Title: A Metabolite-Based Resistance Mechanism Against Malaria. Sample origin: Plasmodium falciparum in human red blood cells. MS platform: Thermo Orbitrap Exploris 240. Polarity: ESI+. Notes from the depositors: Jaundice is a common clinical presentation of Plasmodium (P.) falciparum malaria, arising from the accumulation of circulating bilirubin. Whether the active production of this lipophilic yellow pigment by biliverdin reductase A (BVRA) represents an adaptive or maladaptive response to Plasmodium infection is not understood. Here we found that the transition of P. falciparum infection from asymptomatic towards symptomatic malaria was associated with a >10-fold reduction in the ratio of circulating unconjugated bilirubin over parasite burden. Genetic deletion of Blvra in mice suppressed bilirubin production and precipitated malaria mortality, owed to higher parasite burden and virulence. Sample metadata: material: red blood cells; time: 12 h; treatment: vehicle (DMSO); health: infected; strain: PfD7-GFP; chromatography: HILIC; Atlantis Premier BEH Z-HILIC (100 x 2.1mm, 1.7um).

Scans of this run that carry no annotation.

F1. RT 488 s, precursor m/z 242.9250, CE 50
135.0049 88.2%, 104.1023 84.5%, 85.3381 81.2%, 81.1682 88.5%, 76.2327 87.1%, 76.0845 100.0%

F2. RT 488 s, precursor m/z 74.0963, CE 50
74.0963 100.0%, 46.0650 10.8%

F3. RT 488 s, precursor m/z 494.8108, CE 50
452.0891 100.0%, 328.4058 86.4%, 215.1652 85.4%, 103.1043 90.0%

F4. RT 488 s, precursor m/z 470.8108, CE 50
431.6113 87.5%, 392.1946 92.4%, 281.8423 97.1%, 198.5181 92.8%, 198.0287 94.5%, 97.3191 100.0%, 83.4145 92.6%

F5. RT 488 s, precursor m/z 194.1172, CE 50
194.1175 52.7%, 135.0438 100.0%, 110.9183 6.9%, 107.0493 26.2%, 58.0651 34.5%

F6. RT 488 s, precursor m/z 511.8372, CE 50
131.9723 86.9%, 81.2707 100.0%, 78.5777 86.7%

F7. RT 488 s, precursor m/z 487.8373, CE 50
289.1239 88.1%, 241.2740 81.3%, 183.8292 86.5%, 182.8886 100.0%

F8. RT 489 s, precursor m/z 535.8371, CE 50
529.1903 81.5%, 479.1410 77.3%, 462.5327 78.7%, 455.9153 85.4%, 446.3277 99.8%, 414.0142 81.1%, 398.7449 75.4%, 394.1465 78.6%, 392.1097 85.3%, 383.7065 100.0%, 264.8550 86.7%, 223.0532 81.2%, 216.0060 77.8%, 204.1302 76.8%, 197.1291 77.3%, 138.9439 81.1%, 137.8838 82.0%, 129.9803 77.2%, 122.9380 80.3%, 119.8855 85.0%, 102.0972 76.8%, 69.9091 89.9%

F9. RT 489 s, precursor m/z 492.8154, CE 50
387.8012 100.0%, 362.4949 94.0%, 237.0660 92.7%, 118.6296 98.5%, 94.6008 87.5%, 61.5460 83.8%, 60.5458 93.1%, 55.1197 88.6%

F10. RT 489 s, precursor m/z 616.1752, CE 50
616.1758 100.0%, 557.1640 74.3%, 550.6794 4.5%, 498.1499 69.7%, 497.9991 4.2%, 497.1418 46.0%, 483.1297 14.0%, 482.1176 4.8%, 217.1399 4.4%

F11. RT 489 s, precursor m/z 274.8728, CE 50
196.9924 50.6%, 122.9242 100.0%, 113.2250 52.2%, 56.7895 47.8%, 51.9027 53.7%

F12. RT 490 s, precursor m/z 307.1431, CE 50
261.1390 100.0%, 259.1220 28.0%, 187.0538 76.7%, 187.0302 30.8%, 185.0381 45.6%, 145.0073 30.8%

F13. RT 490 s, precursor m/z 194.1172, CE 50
165.0640 20.8%, 136.0466 23.8%, 89.0600 29.2%, 45.0334 100.0%

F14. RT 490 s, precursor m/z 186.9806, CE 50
119.9754 7.0%, 118.9676 4.7%, 70.0650 100.0%

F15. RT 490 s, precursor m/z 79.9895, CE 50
65.9810 100.0%, 48.0711 95.0%

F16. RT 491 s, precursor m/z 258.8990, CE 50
222.7322 100.0%, 185.0592 80.3%, 159.9562 77.3%, 123.6857 96.1%, 111.8748 85.6%, 62.2280 78.3%

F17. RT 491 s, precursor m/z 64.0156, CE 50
62.2623 76.9%, 62.0904 72.4%, 60.2168 78.0%, 57.6580 100.0%, 57.0129 72.9%, 55.9002 74.3%, 54.2181 77.9%, 52.4303 75.7%, 51.9306 81.4%, 49.7898 72.4%, 48.9460 77.9%, 48.9045 59.1%, 45.2216 81.3%, 43.6895 75.7%, 43.4151 72.3%, 43.3372 73.5%, 43.2757 71.1%, 43.1688 79.5%, 43.1231 71.2%, 42.9988 72.1%, 40.6507 72.9%, 40.0812 71.7%

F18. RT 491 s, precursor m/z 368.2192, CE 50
336.5728 54.0%, 254.5407 57.9%, 155.7037 43.8%, 110.0715 100.0%, 56.9807 54.4%

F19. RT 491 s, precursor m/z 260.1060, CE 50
201.0929 100.0%, 128.4209 38.7%, 66.5890 41.8%, 66.3827 40.2%, 58.8568 33.5%, 56.6869 41.0%

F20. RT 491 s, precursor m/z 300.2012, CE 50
247.2387 78.5%, 195.3501 78.6%, 183.6175 100.0%, 154.2127 78.1%, 119.3043 86.7%, 114.2765 84.8%, 83.2317 78.6%, 79.6044 87.5%, 61.2706 78.9%, 58.4627 83.9%, 52.8612 97.7%

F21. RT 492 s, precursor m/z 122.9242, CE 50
83.9996 20.6%, 80.0494 100.0%, 76.0943 78.7%

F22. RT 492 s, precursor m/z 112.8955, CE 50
112.8958 17.2%, 96.0807 79.4%, 70.0650 100.0%, 44.0494 21.9%, 42.0338 19.1%

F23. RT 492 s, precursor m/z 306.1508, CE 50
158.6858 100.0%, 123.1348 84.3%, 96.8697 78.5%, 89.9131 77.3%, 66.8284 82.0%, 54.2873 83.9%

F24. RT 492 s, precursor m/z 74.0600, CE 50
74.0600 4.5%, 46.0651 100.0%

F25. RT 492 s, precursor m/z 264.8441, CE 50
193.0087 66.8%, 177.6390 78.9%, 151.4701 65.7%, 148.2921 79.7%, 112.8964 100.0%, 89.0577 70.1%, 84.5950 67.5%, 71.3870 62.9%, 57.7176 56.4%

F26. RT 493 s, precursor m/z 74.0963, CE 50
74.0964 100.0%, 46.0651 10.6%

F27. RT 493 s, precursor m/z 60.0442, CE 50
60.0443 100.0%, 56.3975 1.0%, 43.0178 34.4%, 42.1884 1.1%, 42.0338 1.9%

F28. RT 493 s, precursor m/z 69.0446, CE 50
69.0447 100.0%, 64.8749 10.4%

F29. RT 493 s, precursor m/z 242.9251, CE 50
84.4527 94.8%, 77.0061 100.0%, 76.1227 91.6%, 61.2935 94.1%, 59.8132 94.5%, 52.6709 88.9%

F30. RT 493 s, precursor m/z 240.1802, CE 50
102.3227 80.2%, 83.4151 100.0%, 77.0861 88.8%, 69.0259 92.8%, 64.8480 79.4%, 52.6133 89.7%

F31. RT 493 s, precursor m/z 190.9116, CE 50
168.4408 91.3%, 112.6792 89.6%, 106.9490 87.2%, 82.6066 88.8%, 63.3172 100.0%, 45.3103 87.9%

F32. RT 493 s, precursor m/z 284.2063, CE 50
109.9241 84.4%, 94.7556 74.3%, 84.0101 76.1%, 78.3253 84.4%, 66.4382 76.2%, 51.5829 100.0%

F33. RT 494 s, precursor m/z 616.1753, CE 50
616.1755 100.0%, 557.1633 85.8%, 498.1487 75.2%, 497.1411 56.8%, 496.1285 6.6%, 483.1268 12.7%, 482.1189 10.5%, 468.1091 5.0%

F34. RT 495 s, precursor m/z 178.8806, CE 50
175.9147 82.6%, 157.9497 85.1%, 156.1204 83.1%, 128.9527 80.6%, 114.8688 83.4%, 105.9369 76.0%, 90.9731 100.0%, 87.9745 77.2%, 83.0062 70.1%, 82.9600 90.5%, 80.0888 74.0%, 68.8883 90.5%, 67.0319 83.1%, 64.9917 66.5%, 55.9267 79.9%, 54.8925 70.6%, 54.0412 84.3%, 49.0300 78.5%, 48.0090 78.6%, 46.9714 86.8%, 46.0576 80.9%

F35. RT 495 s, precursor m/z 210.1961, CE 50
114.3922 76.5%, 99.6778 87.4%, 94.5946 100.0%, 58.2091 87.1%, 57.5637 87.0%, 50.5357 77.0%

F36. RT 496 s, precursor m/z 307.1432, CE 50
261.1388 100.0%, 238.0047 35.0%, 187.0530 77.5%, 173.5915 33.2%, 141.4265 34.7%, 98.4498 43.5%

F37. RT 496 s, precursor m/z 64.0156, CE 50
47.6871 100.0%

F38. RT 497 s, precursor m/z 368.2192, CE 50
275.5485 92.9%, 263.3987 93.4%, 151.1539 93.6%, 102.4053 98.2%, 74.3779 86.1%, 60.9293 100.0%, 51.1123 80.8%

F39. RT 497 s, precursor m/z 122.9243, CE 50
80.0496 100.0%, 76.0944 94.4%

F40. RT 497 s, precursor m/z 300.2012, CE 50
223.3218 100.0%, 139.2082 93.6%, 117.5145 91.4%, 112.9555 84.8%, 89.0595 92.1%, 77.6247 82.8%

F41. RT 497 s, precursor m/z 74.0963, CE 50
74.0964 100.0%, 46.0651 10.5%

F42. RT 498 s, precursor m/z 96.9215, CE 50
95.2783 84.2%, 88.4366 100.0%, 40.1368 91.3%

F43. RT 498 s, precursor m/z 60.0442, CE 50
60.0443 100.0%, 43.0178 36.7%, 42.0338 2.1%

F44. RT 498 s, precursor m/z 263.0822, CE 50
227.1174 100.0%, 164.2241 84.4%, 103.9447 86.1%

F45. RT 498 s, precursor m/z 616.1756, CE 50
616.1772 100.0%, 557.1663 67.8%, 498.1503 73.8%, 497.1414 51.1%, 377.3491 8.5%, 301.2357 9.1%

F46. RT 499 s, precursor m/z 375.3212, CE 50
228.4168 99.8%, 142.2779 97.9%, 129.3702 93.2%, 117.4217 100.0%, 96.7189 86.3%, 70.7276 83.1%, 53.2068 99.4%

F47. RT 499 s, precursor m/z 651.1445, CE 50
615.1637 100.0%, 557.1696 78.5%, 254.2317 82.1%, 170.3728 72.8%

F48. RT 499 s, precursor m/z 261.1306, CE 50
208.7753 53.2%, 147.8643 53.6%, 86.0967 100.0%, 84.0445 69.6%

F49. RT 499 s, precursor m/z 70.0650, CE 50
70.0651 100.0%

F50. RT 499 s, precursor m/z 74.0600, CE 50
74.0600 10.0%, 46.0651 100.0%

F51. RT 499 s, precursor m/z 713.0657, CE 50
357.3128 98.9%, 206.2811 91.3%, 137.6702 89.1%, 119.7122 79.3%, 102.4498 89.5%, 98.2943 100.0%, 76.5535 81.4%, 75.5079 77.6%

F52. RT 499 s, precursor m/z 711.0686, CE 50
579.9901 100.0%, 566.5436 100.0%, 420.2202 91.0%, 144.9263 82.4%

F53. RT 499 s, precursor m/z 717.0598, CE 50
239.2196 61.3%, 228.4243 100.0%, 182.8268 71.4%, 119.9206 63.1%, 111.4670 67.2%

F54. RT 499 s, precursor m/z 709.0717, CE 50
540.5702 100.0%, 84.4042 85.1%, 82.9074 77.7%, 75.8365 82.8%

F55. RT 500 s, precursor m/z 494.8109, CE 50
449.9318 90.4%, 366.6285 84.4%, 280.7944 100.0%, 238.5271 91.0%, 159.4856 96.9%, 105.1117 86.4%, 74.4149 90.2%

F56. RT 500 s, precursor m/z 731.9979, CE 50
557.8354 78.7%, 418.4122 100.0%, 362.1801 85.3%, 88.8621 86.7%

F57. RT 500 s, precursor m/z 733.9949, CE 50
217.0489 89.2%, 198.3965 97.8%, 196.6381 87.3%, 87.6476 100.0%

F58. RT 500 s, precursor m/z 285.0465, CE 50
218.0383 95.5%, 166.0375 99.0%, 117.2120 100.0%, 113.4755 85.7%, 111.6425 87.4%, 71.8941 99.6%, 54.6779 88.1%

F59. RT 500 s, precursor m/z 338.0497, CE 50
287.0099 100.0%, 151.9595 87.5%, 84.0331 76.2%, 63.8078 87.5%

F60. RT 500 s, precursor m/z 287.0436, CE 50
261.0321 74.3%, 180.0811 100.0%, 95.1200 64.9%, 76.9903 71.8%

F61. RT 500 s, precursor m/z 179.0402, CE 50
159.8106 83.6%, 128.4818 75.7%, 123.2506 78.8%, 59.1468 82.9%, 55.1210 100.0%, 52.1161 80.5%

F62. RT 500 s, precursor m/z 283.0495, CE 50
129.7322 100.0%, 97.1540 94.5%, 95.5938 98.3%, 61.9280 94.3%

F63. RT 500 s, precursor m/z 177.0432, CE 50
162.2216 89.4%, 109.4529 100.0%, 99.9633 79.7%, 81.7516 91.9%, 75.6315 75.1%, 44.7553 76.9%
